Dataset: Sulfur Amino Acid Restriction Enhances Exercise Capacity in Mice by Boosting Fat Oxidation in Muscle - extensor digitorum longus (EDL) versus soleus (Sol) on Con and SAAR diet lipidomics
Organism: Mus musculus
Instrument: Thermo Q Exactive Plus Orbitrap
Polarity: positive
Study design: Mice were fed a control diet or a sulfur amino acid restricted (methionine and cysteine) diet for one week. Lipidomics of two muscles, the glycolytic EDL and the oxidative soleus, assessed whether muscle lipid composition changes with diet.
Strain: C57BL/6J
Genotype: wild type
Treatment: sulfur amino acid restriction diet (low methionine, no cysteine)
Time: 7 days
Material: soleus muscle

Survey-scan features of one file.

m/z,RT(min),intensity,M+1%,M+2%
811.460,9.56,4.5e5,45,-
533.417,9.56,4.1e5,-,-
896.564,9.56,3.4e5,-,-
395.255,9.56,3.3e5,-,-
479.409,9.56,3.2e5,-,-
914.575,9.56,3.2e5,60,-
419.349,9.58,1.1e6,20,-
503.407,9.58,1.1e6,30,-
326.305,9.58,7.7e5,-,-
367.356,9.58,6.7e5,28,-
446.347,9.58,5.5e5,-,-
451.303,9.58,5.5e5,29,-
744.583,9.58,5.4e5,36,-
554.462,9.58,5.2e5,-,-
348.287,9.58,3.2e5,-,-
317.247,9.60,1.9e6,22,-
580.530,9.60,4.7e5,-,-
700.441,9.60,4.4e5,-,-
251.237,9.60,3.7e5,-,-
299.237,9.60,3.4e5,-,-
335.221,9.60,3.3e5,-,-
678.469,9.60,3.2e5,46,-
498.451,9.63,1.4e6,28,-
481.425,9.63,1.3e6,33,-
335.294,9.63,7.7e5,-,-
608.473,9.63,7.0e5,37,-
293.283,9.63,6.5e5,-,-
372.347,9.63,6.1e5,-,-
404.352,9.63,5.9e5,-,-
637.468,9.63,5.7e5,65,-
510.392,9.63,4.0e5,-,-
355.320,9.63,3.5e5,-,-
291.268,9.65,2.1e6,22,-
429.321,9.65,7.1e5,28,-
289.244,9.65,3.9e5,-,-
538.387,9.67,1.2e6,27,-
615.455,9.67,5.1e5,78,-
540.462,9.67,4.1e5,-,-
431.350,9.67,3.4e5,-,-
337.213,9.70,2.7e6,22,-
